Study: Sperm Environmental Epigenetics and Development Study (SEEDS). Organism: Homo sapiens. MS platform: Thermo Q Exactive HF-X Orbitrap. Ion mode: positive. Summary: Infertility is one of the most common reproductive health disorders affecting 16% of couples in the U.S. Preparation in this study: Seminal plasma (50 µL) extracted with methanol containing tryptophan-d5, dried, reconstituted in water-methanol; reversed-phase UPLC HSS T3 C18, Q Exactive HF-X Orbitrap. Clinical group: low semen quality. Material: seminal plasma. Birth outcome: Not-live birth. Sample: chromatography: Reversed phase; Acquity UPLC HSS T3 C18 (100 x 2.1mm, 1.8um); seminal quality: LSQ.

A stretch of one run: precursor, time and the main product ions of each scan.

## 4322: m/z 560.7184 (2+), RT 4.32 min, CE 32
84.044 / 18; 84.080 / 16; 86.096 / 7; 95.061 / 17; 101.072 / 7; 106.050 / 6;
110.071 / 100; 129.102 / 12; 136.088 / 51; 164.082 / 48; 235.156 / 12; 253.093 / 10;
263.152 / 18; 378.177 / 6; 465.688 / 21; 466.190 / 7; 530.216 / 9; 537.794 / 7;
538.724 / 97; 539.227 / 46; 678.283 / 9; 814.286 / 7

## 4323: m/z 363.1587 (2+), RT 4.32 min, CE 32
55.055 / 10; 72.081 / 100; 73.084 / 13; 84.044 / 9; 102.055 / 8; 110.071 / 47;
111.075 / 9; 136.076 / 6; 141.066 / 4; 171.149 / 15; 172.153 / 5; 201.123 / 5;
379.187 / 4; 427.224 / 6; 435.204 / 6; 441.223 / 4; 443.715 / 7; 444.210 / 15;
484.741 / 5; 493.242 / 5; 493.744 / 22; 494.243 / 4

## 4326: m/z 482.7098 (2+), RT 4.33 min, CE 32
70.029 / 13; 70.065 / 26; 72.081 / 23; 84.045 / 38; 84.081 / 18; 101.071 / 13;
102.055 / 31; 110.071 / 100; 124.040 / 15; 129.102 / 24; 141.066 / 46; 159.076 / 41;
187.072 / 18; 209.139 / 21; 381.516 / 22; 419.858 / 39; 420.196 / 17; 452.865 / 16;
470.201 / 16; 475.875 / 16; 476.210 / 14; 482.714 / 32

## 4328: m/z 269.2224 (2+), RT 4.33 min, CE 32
58.065 / 25; 74.060 / 7; 84.044 / 10; 84.081 / 25; 110.071 / 12; 112.112 / 31;
136.076 / 6; 165.133 / 7; 214.171 / 6; 223.171 / 6; 242.698 / 10; 251.704 / 38;
252.204 / 11; 260.215 / 16; 260.709 / 91; 261.211 / 25; 269.223 / 100; 287.175 / 6;
351.701 / 10; 391.294 / 10; 409.304 / 24; 480.377 / 9

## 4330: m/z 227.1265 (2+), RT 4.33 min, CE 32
60.045 / 29; 70.065 / 9; 84.045 / 11; 84.081 / 6; 110.072 / 22; 116.071 / 11;
156.078 / 5; 166.063 / 7; 173.129 / 6; 178.135 / 6; 181.066 / 7; 183.912 / 9;
188.990 / 5; 192.982 / 10; 210.990 / 17; 223.155 / 5; 228.998 / 100; 231.001 / 6;
234.124 / 11; 235.119 / 5; 247.014 / 7; 251.150 / 27

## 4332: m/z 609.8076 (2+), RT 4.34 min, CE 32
101.071 / 8; 129.102 / 12; 173.056 / 3; 226.119 / 4; 239.150 / 4; 240.134 / 4;
244.130 / 4; 272.124 / 4; 355.165 / 4; 465.244 / 3; 465.739 / 3; 477.242 / 5;
552.294 / 5; 552.796 / 3; 576.310 / 8; 600.806 / 3; 601.298 / 7; 601.792 / 3;
609.808 / 100; 691.337 / 10; 819.431 / 7; 947.497 / 3

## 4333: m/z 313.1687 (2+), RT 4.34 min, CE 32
56.050 / 15; 70.065 / 24; 74.060 / 100; 84.044 / 28; 110.071 / 96; 116.070 / 14;
143.082 / 10; 161.092 / 32; 166.062 / 9; 187.108 / 56; 189.087 / 14; 234.124 / 8;
251.150 / 37; 281.052 / 9; 282.149 / 14; 299.062 / 20; 306.156 / 6; 320.173 / 18;
324.167 / 10; 338.182 / 36; 437.248 / 13; 524.280 / 20

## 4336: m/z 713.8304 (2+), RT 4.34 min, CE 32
101.071 / 1; 129.102 / 3; 324.081 / 2; 451.230 / 1; 519.770 / 4; 550.259 / 2;
563.284 / 16; 563.786 / 6; 576.305 / 4; 577.287 / 3; 611.796 / 1; 612.287 / 2;
620.798 / 11; 621.296 / 4; 661.315 / 2; 670.313 / 5; 670.813 / 2; 696.307 / 2;
704.830 / 4; 705.320 / 3; 713.833 / 100; 851.350 / 2

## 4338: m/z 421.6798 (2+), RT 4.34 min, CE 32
72.081 / 14; 84.044 / 28; 84.081 / 42; 88.039 / 11; 101.071 / 13; 129.102 / 100;
134.045 / 30; 154.050 / 60; 226.119 / 9; 236.103 / 26; 239.150 / 17; 240.134 / 31;
252.135 / 17; 262.139 / 27; 363.167 / 19; 372.188 / 14; 373.172 / 29; 381.177 / 17;
389.146 / 24; 390.202 / 10; 407.156 / 41; 425.167 / 26

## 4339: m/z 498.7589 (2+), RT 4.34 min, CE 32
70.065 / 11; 72.081 / 71; 84.045 / 26; 84.081 / 18; 102.055 / 11; 110.071 / 36;
129.103 / 10; 130.050 / 22; 147.077 / 6; 156.077 / 29; 170.044 / 5; 171.149 / 40;
187.072 / 8; 199.145 / 13; 201.123 / 6; 399.691 / 7; 449.231 / 12; 498.759 / 100;
661.321 / 6; 669.336 / 7; 798.371 / 20; 841.441 / 6

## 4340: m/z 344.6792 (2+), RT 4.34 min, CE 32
60.045 / 58; 70.029 / 7; 84.045 / 9; 84.081 / 22; 85.028 / 14; 86.097 / 32;
102.055 / 7; 119.049 / 4; 129.102 / 60; 132.102 / 11; 136.076 / 100; 182.082 / 6;
240.135 / 13; 260.196 / 7; 318.155 / 4; 321.162 / 17; 321.666 / 6; 327.162 / 4;
335.675 / 15; 336.172 / 8; 344.681 / 22; 601.317 / 10

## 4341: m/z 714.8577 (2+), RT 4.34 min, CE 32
101.071 / 18; 110.072 / 46; 129.102 / 35; 130.050 / 16; 147.077 / 29; 520.269 / 24;
563.284 / 58; 563.786 / 100; 564.286 / 33; 576.307 / 29; 577.298 / 21; 612.298 / 16;
612.784 / 16; 620.802 / 32; 621.302 / 71; 621.800 / 30; 670.818 / 34; 696.818 / 18;
697.304 / 19; 705.335 / 33; 705.822 / 40; 706.313 / 18

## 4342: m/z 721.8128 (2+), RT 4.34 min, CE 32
110.071 / 2; 112.087 / 2; 129.102 / 3; 477.252 / 2; 548.212 / 3; 571.270 / 5;
571.770 / 2; 576.299 / 4; 619.778 / 3; 620.273 / 3; 628.781 / 8; 629.279 / 3;
660.286 / 2; 669.289 / 4; 674.309 / 2; 691.333 / 2; 697.807 / 3; 703.813 / 3;
704.294 / 4; 712.811 / 20; 713.300 / 10; 721.816 / 100

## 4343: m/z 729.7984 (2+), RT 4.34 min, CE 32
101.071 / 5; 129.102 / 9; 477.242 / 12; 576.315 / 7; 579.246 / 6; 627.761 / 5;
636.766 / 9; 668.270 / 5; 676.296 / 9; 677.283 / 8; 691.335 / 5; 698.296 / 8;
702.798 / 5; 703.282 / 8; 707.305 / 7; 707.799 / 6; 711.791 / 14; 712.281 / 10;
720.324 / 12; 720.795 / 52; 721.279 / 25; 729.801 / 100

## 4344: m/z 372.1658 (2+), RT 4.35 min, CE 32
72.081 / 17; 83.060 / 6; 84.045 / 20; 84.081 / 14; 86.097 / 37; 101.070 / 6;
110.071 / 8; 129.066 / 14; 129.102 / 18; 132.102 / 8; 222.121 / 6; 226.120 / 17;
240.093 / 9; 241.101 / 14; 244.135 / 6; 306.617 / 19; 307.116 / 9; 315.622 / 20;
354.173 / 6; 355.164 / 11; 357.155 / 6; 372.166 / 100

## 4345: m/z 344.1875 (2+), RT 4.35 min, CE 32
60.045 / 99; 70.029 / 12; 84.045 / 18; 84.081 / 42; 85.029 / 44; 86.097 / 57;
102.055 / 8; 129.103 / 100; 132.102 / 18; 136.076 / 9; 157.050 / 9; 201.125 / 9;
240.134 / 20; 260.197 / 12; 292.162 / 8; 318.153 / 9; 321.162 / 38; 326.667 / 10;
327.165 / 8; 335.674 / 36; 336.175 / 11; 601.320 / 17

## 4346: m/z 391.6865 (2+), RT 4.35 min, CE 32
70.065 / 30; 84.044 / 17; 84.081 / 70; 86.096 / 13; 112.088 / 9; 116.071 / 34;
129.102 / 100; 149.023 / 28; 197.103 / 14; 240.134 / 10; 359.533 / 28; 359.865 / 12;
363.533 / 48; 363.868 / 27; 373.536 / 26; 373.870 / 14; 379.540 / 54; 379.876 / 26;
385.544 / 35; 385.878 / 19; 425.232 / 11; 442.276 / 29

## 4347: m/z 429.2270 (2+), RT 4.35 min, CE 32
70.065 / 18; 74.060 / 25; 84.044 / 13; 84.081 / 10; 86.097 / 9; 110.072 / 13;
129.102 / 13; 140.072 / 10; 166.097 / 15; 203.103 / 16; 231.098 / 8; 235.061 / 10;
305.177 / 7; 314.179 / 11; 351.053 / 18; 369.065 / 40; 372.685 / 26; 387.076 / 22;
411.108 / 14; 420.220 / 8; 429.231 / 100; 627.356 / 10

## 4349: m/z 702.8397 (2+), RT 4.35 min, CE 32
101.071 / 3; 129.103 / 8; 141.065 / 4; 159.076 / 4; 187.072 / 4; 213.124 / 3;
226.120 / 3; 239.151 / 2; 240.135 / 4; 355.168 / 4; 465.247 / 2; 477.239 / 5;
552.296 / 9; 552.799 / 3; 576.311 / 8; 609.806 / 10; 610.304 / 4; 691.337 / 9;
694.337 / 3; 702.842 / 100; 819.429 / 7; 947.505 / 5

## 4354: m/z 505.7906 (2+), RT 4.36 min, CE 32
70.065 / 4; 84.081 / 16; 116.071 / 9; 129.102 / 37; 139.087 / 2; 141.101 / 2;
197.104 / 3; 214.125 / 3; 222.124 / 4; 240.135 / 4; 386.229 / 4; 391.717 / 3;
434.262 / 4; 442.279 / 9; 448.258 / 4; 457.264 / 3; 496.788 / 3; 497.283 / 2;
505.791 / 100; 570.373 / 3; 657.401 / 2; 771.453 / 5

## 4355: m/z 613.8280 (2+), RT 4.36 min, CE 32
129.102 / 24; 141.102 / 2; 157.097 / 2; 185.092 / 3; 197.104 / 2; 214.126 / 2;
222.123 / 3; 235.092 / 2; 240.134 / 3; 332.145 / 6; 434.263 / 1; 494.264 / 3;
540.304 / 2; 549.308 / 2; 604.825 / 3; 605.320 / 2; 613.829 / 100; 658.352 / 7;
659.353 / 1; 786.450 / 2; 867.514 / 1; 987.523 / 2

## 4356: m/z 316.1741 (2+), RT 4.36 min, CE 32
55.055 / 8; 70.065 / 5; 72.081 / 100; 73.084 / 4; 102.055 / 6; 112.086 / 4;
158.092 / 3; 175.120 / 3; 183.113 / 7; 201.123 / 27; 229.118 / 9; 239.150 / 5;
256.178 / 3; 274.186 / 8; 287.136 / 9; 304.164 / 3; 316.175 / 5; 403.230 / 41;
404.231 / 7; 514.263 / 4; 532.273 / 31; 533.274 / 7

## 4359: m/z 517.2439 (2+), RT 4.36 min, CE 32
72.081 / 100; 84.044 / 40; 84.081 / 41; 101.071 / 23; 102.055 / 40; 106.050 / 50;
124.039 / 20; 129.102 / 86; 141.066 / 68; 159.077 / 76; 187.072 / 50; 226.118 / 19;
239.150 / 19; 240.134 / 24; 355.163 / 20; 450.724 / 55; 451.226 / 20; 494.899 / 51;
495.233 / 32; 576.305 / 20; 829.374 / 18; 847.414 / 22

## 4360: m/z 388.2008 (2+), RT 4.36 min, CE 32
83.060 / 13; 84.044 / 40; 86.096 / 20; 101.071 / 12; 128.082 / 25; 129.066 / 53;
132.102 / 31; 146.092 / 12; 195.077 / 10; 197.128 / 12; 211.119 / 25; 212.103 / 22;
223.070 / 8; 239.114 / 30; 240.098 / 100; 242.149 / 9; 243.134 / 23; 257.124 / 21;
353.182 / 15; 354.165 / 16; 370.208 / 89; 371.192 / 18

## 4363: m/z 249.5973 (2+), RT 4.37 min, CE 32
72.081 / 6; 84.044 / 14; 102.055 / 4; 121.544 / 3; 154.058 / 15; 162.073 / 4;
163.063 / 11; 167.563 / 9; 171.079 / 9; 175.578 / 3; 176.568 / 18; 184.584 / 5;
190.566 / 3; 203.592 / 4; 212.597 / 11; 226.595 / 100; 227.096 / 18; 240.592 / 6;
242.082 / 3; 249.597 / 38; 325.119 / 3; 369.144 / 5

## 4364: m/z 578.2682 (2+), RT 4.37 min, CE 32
84.045 / 5; 86.096 / 7; 101.071 / 13; 110.071 / 28; 142.123 / 5; 157.098 / 8;
185.092 / 6; 187.144 / 73; 188.147 / 5; 215.139 / 13; 216.098 / 4; 225.098 / 6;
240.097 / 4; 243.109 / 9; 418.681 / 4; 462.195 / 6; 462.692 / 4; 471.202 / 100;
471.703 / 36; 844.339 / 8; 941.404 / 22; 942.389 / 9

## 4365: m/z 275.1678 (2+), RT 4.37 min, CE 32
83.060 / 4; 84.044 / 8; 84.080 / 8; 110.071 / 24; 132.065 / 5; 144.066 / 31;
152.071 / 10; 180.065 / 17; 212.092 / 11; 234.155 / 20; 234.650 / 8; 240.086 / 10;
243.106 / 4; 243.160 / 64; 243.658 / 25; 252.165 / 83; 252.669 / 23; 257.113 / 8;
266.162 / 16; 266.665 / 5; 275.167 / 100; 376.245 / 6

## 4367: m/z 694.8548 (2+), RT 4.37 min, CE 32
129.102 / 26; 185.093 / 7; 332.145 / 18; 613.830 / 16; 625.829 / 100; 626.328 / 49;
634.835 / 14; 635.333 / 7; 646.835 / 20; 647.334 / 13; 652.833 / 24; 653.334 / 14;
658.353 / 14; 658.833 / 28; 659.338 / 19; 667.840 / 45; 668.341 / 24; 676.845 / 19;
677.343 / 12; 685.851 / 93; 686.349 / 54; 694.857 / 14

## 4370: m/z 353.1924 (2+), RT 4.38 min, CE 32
60.045 / 66; 84.045 / 10; 84.081 / 32; 86.096 / 27; 102.055 / 7; 105.066 / 65;
129.102 / 100; 132.103 / 9; 147.114 / 8; 181.062 / 22; 199.071 / 9; 216.098 / 43;
240.136 / 19; 254.112 / 15; 260.195 / 29; 300.675 / 8; 321.161 / 13; 335.678 / 14;
344.187 / 25; 344.682 / 21; 371.224 / 7; 490.282 / 28

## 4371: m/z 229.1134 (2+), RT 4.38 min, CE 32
70.065 / 6; 72.081 / 4; 103.054 / 4; 110.072 / 14; 116.070 / 3; 120.081 / 100;
121.085 / 6; 138.067 / 2; 166.061 / 8; 207.124 / 3; 213.099 / 22; 223.083 / 11;
235.119 / 13; 292.140 / 10; 310.152 / 11

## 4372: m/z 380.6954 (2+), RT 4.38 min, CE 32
55.055 / 11; 60.044 / 11; 70.065 / 24; 72.081 / 100; 84.044 / 18; 84.081 / 46;
86.097 / 23; 94.425 / 11; 94.931 / 9; 97.023 / 9; 102.055 / 12; 110.071 / 28;
129.103 / 44; 201.123 / 32; 229.117 / 19; 299.122 / 11; 373.871 / 11; 532.271 / 28;
642.464 / 12; 661.326 / 13

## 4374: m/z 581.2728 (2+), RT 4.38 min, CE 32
84.045 / 41; 84.081 / 18; 101.071 / 19; 102.055 / 30; 129.102 / 33; 130.050 / 62;
141.066 / 46; 147.077 / 100; 159.077 / 57; 187.072 / 38; 217.082 / 21; 226.119 / 14;
234.108 / 76; 239.149 / 14; 240.134 / 17; 355.160 / 20; 488.240 / 22; 576.298 / 16;
581.273 / 32; 704.360 / 19; 928.440 / 22; 975.475 / 15

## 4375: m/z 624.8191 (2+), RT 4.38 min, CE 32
129.102 / 5; 141.103 / 1; 156.189 / 1; 156.221 / 1; 222.124 / 1; 240.136 / 1;
332.147 / 1; 354.124 / 2; 467.214 / 1; 551.299 / 1; 551.785 / 1; 560.298 / 8;
560.799 / 4; 609.812 / 1; 615.812 / 2; 616.307 / 4; 616.806 / 2; 624.820 / 100;
663.312 / 1; 782.430 / 1; 872.484 / 1; 1226.642 / 1

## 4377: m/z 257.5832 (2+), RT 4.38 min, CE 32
72.081 / 65; 84.044 / 100; 102.055 / 91; 130.050 / 20; 162.044 / 18; 171.049 / 95;
171.551 / 12; 184.555 / 23; 185.046 / 18; 199.017 / 13; 205.578 / 85; 206.080 / 19;
220.583 / 24; 234.581 / 53; 240.043 / 19; 322.084 / 29; 339.112 / 58; 340.104 / 14;
341.092 / 23; 367.105 / 19; 369.085 / 12; 385.121 / 13

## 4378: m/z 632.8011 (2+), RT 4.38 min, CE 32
129.102 / 5; 529.266 / 2; 535.266 / 2; 538.270 / 3; 544.269 / 5; 544.768 / 3;
553.275 / 3; 559.776 / 2; 568.281 / 5; 568.780 / 2; 593.785 / 2; 599.796 / 2;
602.793 / 2; 608.791 / 6; 609.289 / 4; 614.790 / 2; 615.287 / 2; 617.797 / 9;
618.292 / 4; 623.798 / 12; 624.294 / 7; 632.802 / 100

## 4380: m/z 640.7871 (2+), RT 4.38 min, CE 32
129.102 / 29; 197.104 / 8; 240.133 / 8; 312.064 / 9; 371.205 / 10; 439.205 / 10;
558.769 / 13; 564.770 / 12; 573.776 / 19; 574.276 / 10; 607.777 / 8; 616.277 / 14;
616.776 / 22; 617.275 / 8; 622.778 / 13; 623.283 / 8; 625.280 / 19; 625.781 / 21;
626.276 / 8; 631.783 / 46; 632.281 / 22; 640.788 / 100

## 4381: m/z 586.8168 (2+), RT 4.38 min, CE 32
84.081 / 24; 116.071 / 26; 129.102 / 41; 210.113 / 8; 442.276 / 15; 505.788 / 22;
506.293 / 7; 517.791 / 99; 518.290 / 39; 526.793 / 8; 538.798 / 30; 539.298 / 16;
544.797 / 47; 545.300 / 22; 550.795 / 43; 551.300 / 21; 559.802 / 69; 560.300 / 37;
568.805 / 27; 569.308 / 15; 577.812 / 100; 578.313 / 50

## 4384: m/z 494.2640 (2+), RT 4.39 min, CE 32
70.065 / 14; 84.081 / 12; 86.097 / 2; 87.055 / 3; 115.050 / 3; 129.102 / 32;
148.061 / 4; 185.092 / 3; 197.103 / 6; 198.125 / 3; 214.129 / 4; 216.135 / 4;
235.093 / 3; 332.144 / 6; 393.727 / 3; 437.244 / 4; 485.259 / 5; 485.759 / 3;
494.265 / 100; 543.297 / 2; 658.351 / 14; 659.354 / 4

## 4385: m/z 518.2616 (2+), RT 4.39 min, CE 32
72.081 / 34; 84.045 / 40; 84.081 / 72; 86.096 / 30; 105.066 / 32; 110.072 / 98;
115.087 / 19; 116.071 / 18; 129.103 / 100; 136.075 / 24; 156.077 / 34; 159.077 / 18;
187.109 / 22; 287.136 / 18; 403.231 / 39; 495.572 / 54; 508.782 / 21; 509.277 / 19;
578.893 / 35; 579.098 / 30; 601.101 / 21; 670.342 / 19

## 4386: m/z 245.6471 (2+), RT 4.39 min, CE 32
56.050 / 28; 74.060 / 61; 84.044 / 49; 84.081 / 33; 86.096 / 28; 104.107 / 10;
113.035 / 38; 129.102 / 100; 165.075 / 12; 166.085 / 10; 183.913 / 19; 187.107 / 9;
200.129 / 10; 212.094 / 12; 217.954 / 9; 222.123 / 10; 228.125 / 8; 240.134 / 47;
258.145 / 10; 260.197 / 13; 371.232 / 18; 389.239 / 13

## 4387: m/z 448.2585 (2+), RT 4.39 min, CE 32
70.065 / 23; 72.081 / 5; 84.044 / 9; 84.081 / 30; 86.096 / 9; 110.072 / 12;
112.087 / 15; 115.087 / 4; 129.102 / 80; 197.104 / 5; 214.125 / 5; 222.123 / 7;
234.111 / 6; 240.134 / 12; 370.708 / 6; 391.717 / 60; 392.218 / 21; 425.750 / 6;
434.262 / 100; 434.763 / 37; 448.259 / 67; 543.298 / 5

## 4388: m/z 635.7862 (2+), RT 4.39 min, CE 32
110.071 / 18; 129.102 / 34; 553.267 / 21; 556.283 / 30; 562.276 / 33; 562.771 / 30;
571.290 / 92; 571.790 / 39; 593.766 / 21; 599.766 / 18; 608.775 / 24; 611.788 / 20;
612.289 / 17; 617.784 / 33; 618.286 / 26; 620.808 / 33; 621.304 / 20; 625.809 / 44;
626.307 / 37; 626.792 / 100; 627.294 / 90; 627.796 / 22

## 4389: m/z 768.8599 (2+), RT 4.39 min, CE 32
110.072 / 19; 129.102 / 23; 157.097 / 7; 195.088 / 9; 216.098 / 6; 237.086 / 11;
261.157 / 8; 576.307 / 9; 691.340 / 9; 702.839 / 10; 704.316 / 7; 732.847 / 11;
733.349 / 8; 741.848 / 81; 742.327 / 34; 750.855 / 16; 751.346 / 9; 758.850 / 6;
759.359 / 19; 759.850 / 25; 760.334 / 8; 768.851 / 100

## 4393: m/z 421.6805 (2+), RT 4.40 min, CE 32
70.065 / 12; 84.045 / 40; 84.081 / 54; 101.071 / 12; 102.055 / 20; 129.102 / 80;
130.050 / 58; 136.076 / 30; 147.077 / 100; 247.108 / 28; 363.180 / 10; 369.187 / 10;
373.181 / 7; 379.191 / 29; 406.191 / 14; 410.198 / 12; 412.198 / 30; 416.200 / 61;
416.534 / 21; 489.225 / 9; 498.233 / 10; 513.239 / 20

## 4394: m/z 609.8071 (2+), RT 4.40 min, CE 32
86.096 / 15; 101.070 / 7; 110.072 / 34; 129.102 / 22; 147.076 / 4; 183.115 / 5;
201.123 / 22; 226.121 / 5; 239.150 / 5; 355.170 / 4; 550.299 / 10; 550.629 / 5;
552.293 / 9; 576.308 / 14; 591.290 / 5; 600.811 / 4; 601.292 / 10; 609.808 / 100;
691.333 / 6; 758.338 / 9; 767.375 / 7; 819.426 / 9

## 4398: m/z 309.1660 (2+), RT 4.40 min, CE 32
55.055 / 9; 70.065 / 4; 72.081 / 100; 73.084 / 3; 84.045 / 3; 84.081 / 3;
86.096 / 3; 129.102 / 4; 169.097 / 6; 175.120 / 4; 187.108 / 14; 215.102 / 8;
239.151 / 6; 274.187 / 11; 287.135 / 8; 304.158 / 3; 309.166 / 3; 389.212 / 4;
403.230 / 31; 404.231 / 5; 518.258 / 28; 519.259 / 6

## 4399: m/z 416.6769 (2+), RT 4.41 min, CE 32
84.044 / 27; 84.081 / 39; 102.055 / 23; 107.049 / 15; 110.072 / 70; 128.071 / 23;
129.102 / 35; 136.076 / 62; 162.091 / 51; 167.093 / 27; 178.061 / 20; 195.088 / 43;
247.107 / 19; 276.156 / 21; 291.134 / 53; 321.156 / 20; 330.161 / 19; 385.677 / 100;
386.177 / 36; 394.682 / 85; 395.183 / 26; 470.236 / 19

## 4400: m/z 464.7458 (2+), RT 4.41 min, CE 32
70.065 / 100; 84.045 / 87; 84.081 / 66; 86.097 / 27; 101.071 / 40; 102.055 / 29;
129.102 / 90; 130.050 / 35; 148.060 / 74; 225.171 / 27; 259.093 / 25; 270.192 / 39;
431.892 / 41; 435.893 / 87; 436.228 / 44; 439.893 / 33; 445.896 / 86; 446.229 / 47;
451.900 / 50; 457.902 / 43; 582.337 / 39; 653.371 / 23

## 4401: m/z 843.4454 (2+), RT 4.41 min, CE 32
127.086 / 4; 129.102 / 11; 136.285 / 3; 141.102 / 5; 148.062 / 7; 169.098 / 5;
186.124 / 38; 214.119 / 32; 240.136 / 3; 247.129 / 41; 248.133 / 3; 313.187 / 29;
314.190 / 3; 460.240 / 35; 461.241 / 7; 613.828 / 33; 614.325 / 16; 614.828 / 4;
633.300 / 3; 1226.656 / 100; 1227.637 / 52; 1228.622 / 10

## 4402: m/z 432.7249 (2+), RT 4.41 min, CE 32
60.045 / 9; 70.065 / 15; 84.044 / 11; 84.081 / 13; 86.097 / 19; 105.066 / 10;
127.039 / 9; 129.102 / 29; 201.124 / 22; 205.082 / 30; 287.179 / 11; 314.185 / 16;
322.163 / 9; 331.167 / 10; 343.183 / 11; 351.699 / 14; 372.704 / 23; 378.703 / 20;
387.709 / 100; 388.209 / 29; 432.727 / 15; 638.352 / 12

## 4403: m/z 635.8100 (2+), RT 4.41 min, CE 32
110.071 / 9; 129.102 / 10; 173.129 / 4; 201.123 / 4; 209.130 / 3; 556.286 / 3;
562.280 / 6; 562.768 / 4; 571.290 / 15; 571.785 / 6; 617.773 / 4; 618.279 / 4;
620.811 / 4; 625.817 / 5; 626.314 / 5; 626.795 / 14; 627.296 / 14; 627.794 / 4;
635.809 / 100; 786.316 / 4; 795.325 / 7; 795.823 / 4

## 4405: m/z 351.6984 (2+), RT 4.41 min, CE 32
70.065 / 23; 72.081 / 6; 84.044 / 27; 84.081 / 17; 86.096 / 19; 102.055 / 12;
112.088 / 7; 129.102 / 25; 166.113 / 7; 185.164 / 7; 222.655 / 9; 286.150 / 9;
286.645 / 8; 287.179 / 10; 295.156 / 44; 295.657 / 8; 313.170 / 9; 340.163 / 6;
342.694 / 9; 343.184 / 11; 345.517 / 10; 351.698 / 100

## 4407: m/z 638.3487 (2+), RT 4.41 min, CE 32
105.066 / 35; 129.102 / 92; 130.050 / 15; 147.076 / 19; 171.113 / 5; 181.061 / 11;
186.124 / 23; 199.071 / 11; 216.098 / 35; 217.080 / 7; 234.108 / 21; 240.135 / 8;
257.161 / 6; 299.135 / 6; 317.145 / 5; 419.225 / 7; 490.262 / 7; 565.314 / 4;
589.331 / 4; 629.345 / 5; 629.841 / 4; 638.349 / 100

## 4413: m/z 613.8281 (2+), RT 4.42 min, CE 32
103.000 / 2; 129.103 / 21; 145.037 / 2; 157.098 / 1; 185.091 / 2; 222.123 / 3;
228.552 / 2; 235.095 / 3; 240.133 / 3; 332.148 / 5; 434.256 / 2; 494.270 / 4;
549.313 / 2; 549.805 / 2; 604.815 / 3; 613.829 / 100; 658.349 / 6; 782.407 / 2;
786.448 / 3; 867.508 / 2; 987.501 / 3

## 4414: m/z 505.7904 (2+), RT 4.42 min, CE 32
70.065 / 3; 84.081 / 13; 116.071 / 8; 129.102 / 33; 141.103 / 2; 197.104 / 2;
214.125 / 2; 216.134 / 2; 222.122 / 4; 240.133 / 3; 386.224 / 3; 391.717 / 3;
434.264 / 4; 442.275 / 8; 448.260 / 3; 457.266 / 3; 496.786 / 2; 497.279 / 3;
505.791 / 100; 570.371 / 3; 657.401 / 2; 771.440 / 4

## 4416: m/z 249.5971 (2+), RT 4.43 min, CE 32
72.081 / 6; 84.045 / 13; 102.055 / 3; 154.058 / 14; 162.073 / 4; 163.063 / 10;
167.563 / 8; 171.078 / 9; 175.579 / 3; 176.568 / 17; 177.067 / 3; 184.584 / 4;
203.593 / 3; 212.596 / 11; 226.595 / 100; 227.095 / 19; 232.076 / 3; 235.601 / 3;
240.592 / 5; 249.597 / 37; 325.119 / 3; 369.146 / 5

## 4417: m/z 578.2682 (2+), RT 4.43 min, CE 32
84.045 / 7; 86.097 / 8; 101.071 / 14; 110.071 / 33; 129.102 / 6; 142.123 / 5;
143.118 / 4; 157.098 / 8; 185.092 / 6; 187.144 / 71; 188.148 / 5; 215.139 / 15;
216.100 / 4; 225.099 / 5; 243.109 / 9; 418.682 / 5; 462.194 / 6; 471.202 / 100;
471.703 / 34; 844.343 / 8; 941.400 / 23; 942.398 / 9

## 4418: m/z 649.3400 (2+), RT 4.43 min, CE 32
105.066 / 11; 129.102 / 7; 130.050 / 3; 147.077 / 3; 181.061 / 3; 199.071 / 2;
216.098 / 8; 234.107 / 2; 256.090 / 2; 508.321 / 2; 512.242 / 2; 611.308 / 3;
619.390 / 3; 640.333 / 3; 640.830 / 3; 649.340 / 100; 724.405 / 5; 852.489 / 3;
981.540 / 3; 1064.554 / 2; 1082.584 / 5; 1083.545 / 2

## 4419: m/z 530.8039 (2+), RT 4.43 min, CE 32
84.081 / 31; 110.072 / 6; 129.102 / 100; 130.050 / 6; 147.077 / 10; 186.124 / 20;
203.103 / 12; 223.108 / 8; 231.097 / 6; 234.109 / 10; 240.134 / 6; 257.161 / 7;
415.758 / 13; 419.225 / 9; 472.274 / 12; 481.251 / 7; 490.263 / 14; 530.804 / 77;
571.343 / 6; 589.331 / 14; 670.344 / 7; 702.415 / 9

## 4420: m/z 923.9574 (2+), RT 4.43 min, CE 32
129.102 / 5; 173.129 / 4; 183.113 / 5; 195.088 / 5; 201.123 / 6; 261.157 / 3;
296.198 / 2; 372.187 / 3; 428.177 / 4; 712.375 / 3; 758.358 / 3; 758.844 / 3;
767.359 / 17; 767.852 / 11; 768.346 / 4; 849.436 / 3; 914.941 / 6; 915.436 / 6;
915.932 / 3; 923.944 / 100; 1533.670 / 6; 1534.669 / 4
